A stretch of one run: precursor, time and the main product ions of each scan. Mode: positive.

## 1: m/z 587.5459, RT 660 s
m/z (Th)  height
587.549  100
585.526  12
529.450  6
516.337  9
445.372  8
441.292  6
381.184  6
371.200  7
361.278  7
341.151  6
333.302  9
329.173  5
286.077  6
250.152  8
237.143  5
216.132  11
185.896  9
169.120  8
119.089  7

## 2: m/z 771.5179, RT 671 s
m/z (Th)  height
771.514  13
769.548  5
769.487  3
768.549  12
726.513  5
725.508  3
709.518  10
631.555  4
629.551  7
627.535  5
605.542  3
599.504  6
578.518  10
577.518  7
575.500  3
487.214  3
416.960  3
414.274  3
337.265  3
293.279  4
196.005  3
195.001  61
184.073  100
176.993  6
164.008  8
146.985  5
121.097  9
94.074  3

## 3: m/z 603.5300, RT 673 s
m/z (Th)  height
603.533  24
601.524  100
601.279  6
586.540  6
548.366  6
547.327  6
543.438  5
507.345  6
437.207  8
434.293  7
419.260  5
353.185  6
351.219  7
327.203  9
319.219  8
307.152  6
284.110  11
269.178  6
267.275  9
252.093  7
195.091  7
121.108  6

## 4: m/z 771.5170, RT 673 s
m/z (Th)  height
771.509  6
769.550  7
768.592  5
768.540  4
731.497  5
725.502  6
711.522  4
709.495  5
631.572  4
628.546  3
606.552  3
605.544  4
600.507  3
599.493  5
578.516  6
577.518  6
459.242  5
434.230  5
365.225  2
339.286  4
239.234  5
195.003  33
186.084  3
184.074  100
164.010  5
146.978  3
143.079  2
135.122  3

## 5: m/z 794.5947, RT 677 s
m/z (Th)  height
794.591  19
792.537  10
792.480  9
791.533  17
751.539  6
737.542  9
736.533  7
735.514  12
655.589  7
625.517  7
607.554  7
606.548  18
605.542  11
604.524  14
603.541  20
515.276  6
468.254  6
459.262  26
341.321  6
339.286  7
338.295  6
327.238  8
198.984  7
195.001  39
184.073  100
176.989  11
146.984  8
145.097  9

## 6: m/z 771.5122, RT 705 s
m/z (Th)  height
771.513  46
769.606  8
769.566  9
769.455  6
769.357  6
768.552  20
709.515  10
645.549  6
632.566  8
628.528  6
627.538  17
605.569  9
599.504  15
578.521  19
577.517  20
509.286  6
471.417  6
415.223  7
379.138  7
339.296  6
221.136  8
195.003  100
185.079  17
184.073  88
183.058  8
164.004  16
161.996  6
120.964  6

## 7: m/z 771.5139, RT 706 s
m/z (Th)  height
771.517  18
769.569  10
768.542  6
725.503  6
709.506  7
628.529  6
627.535  7
606.547  5
605.568  6
605.537  6
599.497  7
577.527  8
563.497  5
443.270  5
433.233  6
277.179  5
267.265  5
265.246  5
196.019  6
195.002  100
185.989  5
185.083  8
184.073  92
182.019  5
164.009  18
149.132  8
120.966  10
109.103  8

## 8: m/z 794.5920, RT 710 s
m/z (Th)  height
794.601  14
792.602  7
792.539  10
791.532  24
736.529  7
735.529  29
720.455  8
631.571  6
625.508  9
605.541  7
604.552  7
603.529  75
589.555  18
461.255  8
459.242  18
441.236  13
353.292  6
339.289  9
277.183  7
248.248  6
195.004  100
185.983  6
185.073  6
184.070  40
175.065  7
165.124  7
138.100  8
133.100  9

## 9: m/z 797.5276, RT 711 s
m/z (Th)  height
797.533  46
795.612  9
795.513  8
794.497  20
793.504  16
742.533  7
735.520  22
623.499  7
604.583  7
604.536  17
603.542  13
601.425  6
515.270  6
459.251  20
385.281  6
340.183  7
227.215  8
218.915  6
207.996  7
196.002  12
195.002  100
185.991  7
184.071  39
181.079  9
153.129  10
133.126  6
104.112  7
100.080  6

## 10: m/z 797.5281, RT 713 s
m/z (Th)  height
797.537  42
795.624  9
795.505  14
794.603  11
794.496  9
782.569  5
736.522  20
735.535  9
625.505  7
604.577  5
604.534  12
603.524  12
591.528  7
518.298  6
518.219  5
461.265  8
459.245  25
441.234  10
440.216  5
354.217  6
342.298  6
253.290  7
253.141  7
195.002  100
185.081  5
184.072  57
120.964  8
83.083  7

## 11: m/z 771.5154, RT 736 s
m/z (Th)  height
771.510  19
769.547  18
768.546  14
725.511  15
631.562  7
628.530  9
627.546  8
606.564  10
605.541  18
600.497  8
599.482  15
589.508  9
579.529  8
577.517  20
576.505  6
564.560  8
545.877  6
515.273  6
459.251  9
444.264  8
301.184  6
195.001  91
185.077  7
184.073  100
164.008  33
146.979  6
120.963  7
101.054  6

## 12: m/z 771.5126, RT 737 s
m/z (Th)  height
771.509  15
769.551  14
768.552  10
767.492  4
728.510  5
725.514  5
631.558  4
629.589  4
628.532  6
627.525  7
605.547  12
600.509  6
599.510  5
580.564  4
578.533  10
577.515  21
234.129  5
225.121  4
195.002  100
185.072  7
184.128  9
184.074  50
176.997  5
164.005  8
127.107  4
123.043  4
120.967  9
95.084  6

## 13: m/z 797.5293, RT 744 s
m/z (Th)  height
797.535  37
795.495  6
794.505  10
793.499  5
751.499  5
736.545  10
735.529  7
655.569  10
625.509  8
605.530  8
604.546  11
603.573  7
603.528  20
589.580  6
515.269  6
459.263  8
453.196  7
451.237  7
362.269  6
340.292  7
339.293  7
279.936  6
215.030  5
198.980  8
195.002  100
185.076  8
184.073  56
178.000  7

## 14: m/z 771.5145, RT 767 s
m/z (Th)  height
771.522  20
769.589  5
769.557  6
768.538  6
767.455  5
725.314  4
682.611  5
677.525  6
631.584  4
629.532  5
605.539  21
599.503  7
578.513  4
577.534  11
488.245  4
461.255  4
265.256  6
195.002  100
194.915  6
184.072  30
177.169  4
168.136  5
164.997  6
164.005  14
151.145  4
145.997  5
125.003  6
123.111  5

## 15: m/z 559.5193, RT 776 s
m/z (Th)  height
559.517  100
557.498  11
423.190  4
377.256  5
369.196  5
362.275  5
361.218  6
341.191  4
337.186  5
335.185  5
321.137  4
309.127  5
237.158  5
226.949  4
217.087  3
181.085  3
177.087  4
121.061  5

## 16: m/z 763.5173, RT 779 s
m/z (Th)  height
761.571  9
760.577  4
723.505  7
699.481  3
627.554  3
582.264  3
580.593  3
577.519  21
507.345  4
477.361  4
467.315  3
459.341  3
446.233  3
421.224  3
377.154  4
295.194  4
265.249  6
253.132  3
244.163  6
185.077  10
184.072  100
184.044  5
161.094  4
125.002  5
123.043  3
120.964  4
101.071  13
86.097  3

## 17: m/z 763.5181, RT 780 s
m/z (Th)  height
760.575  4
740.456  3
709.516  3
627.521  2
605.546  4
578.507  3
577.523  14
506.269  2
497.344  2
479.247  3
457.232  2
399.143  2
271.158  2
239.244  2
186.082  3
185.079  3
184.073  100
167.028  2
125.004  3
123.040  3
101.070  16

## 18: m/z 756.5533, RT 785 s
m/z (Th)  height
756.560  66
754.563  13
698.476  11
697.472  36
614.563  15
613.550  10
574.475  10
573.492  26
551.510  19
445.284  6
426.336  6
394.271  6
364.289  11
363.288  27
362.291  6
361.274  9
340.294  8
337.276  18
307.300  8
279.267  8
184.072  100
164.990  6
164.006  8
151.110  6
146.981  56
123.127  7
121.105  7
85.103  8

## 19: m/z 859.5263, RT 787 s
m/z (Th)  height
859.527  34
857.709  9
857.504  7
856.711  13
856.505  17
799.634  6
793.499  15
790.535  25
769.472  7
673.516  6
604.521  8
603.532  51
601.516  8
579.546  6
578.525  11
577.519  20
379.913  6
339.293  7
284.023  15
283.111  6
283.018  84
265.255  11
238.958  8
207.996  25
193.193  6
186.071  6
184.073  100
127.116  6

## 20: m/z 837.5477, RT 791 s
m/z (Th)  height
836.039  12
835.530  11
835.477  9
834.528  23
833.648  10
810.630  11
748.502  15
747.486  20
656.572  10
655.561  35
654.554  20
653.547  62
652.547  32
651.533  100
579.528  12
578.526  26
577.522  77
478.323  10
456.841  11
421.276  13
389.330  10
341.309  18
331.282  10
207.999  30
184.073  37
150.101  9
137.130  10
123.120  9

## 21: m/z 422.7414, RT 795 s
m/z (Th)  height
367.201  19
357.194  21
356.204  37
355.192  100
339.227  18
337.183  40
336.166  29
335.165  66
333.156  30
327.156  22
283.965  18
283.114  19
271.982  28
262.253  19
259.989  18
259.945  18
256.002  18
240.264  24
227.936  20
226.943  17
217.044  20
213.955  48
208.924  17
195.089  19
188.921  26
184.074  46
144.995  27
131.088  18

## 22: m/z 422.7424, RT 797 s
m/z (Th)  height
417.156  12
389.827  12
357.216  12
356.200  18
355.191  100
353.180  27
339.226  15
338.194  12
337.188  16
336.169  28
335.166  29
333.165  12
311.253  9
285.965  10
282.969  13
269.979  11
257.941  10
244.950  10
239.934  10
231.019  10
229.947  18
226.935  19
224.942  11
213.956  29
198.980  10
195.946  13
163.018  26
125.000  16

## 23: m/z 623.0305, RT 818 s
m/z (Th)  height
623.038  60
582.209  22
540.023  100
539.991  42
538.068  31
525.288  30
494.604  32
490.842  29
485.888  29
484.877  21
478.009  21
473.810  21
441.053  26
437.381  27
436.896  24
435.348  21
418.148  21
414.226  46
400.734  29
399.947  33
397.808  37
393.961  39
371.973  21
351.951  28
330.792  20
256.914  39
182.946  27
125.995  40

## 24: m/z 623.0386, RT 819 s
m/z (Th)  height
540.000  97
523.198  35
510.504  47
495.511  38
493.749  44
479.784  38
477.979  31
477.006  100
475.992  54
469.810  42
462.865  40
451.838  29
448.725  35
446.813  41
441.813  37
433.281  49
431.234  52
425.829  31
423.797  32
422.470  32
415.972  35
410.803  34
381.047  47
349.889  45
331.950  41
279.916  50
255.030  49
207.956  41

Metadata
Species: Homo sapiens
Mass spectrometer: maXis
Run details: blank injection
Method: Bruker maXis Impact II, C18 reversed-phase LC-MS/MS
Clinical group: cystic fibrosis
Material: sputum
Extract: ethyl acetate and methanol
Title: Longitudinal CF Sputum Samples
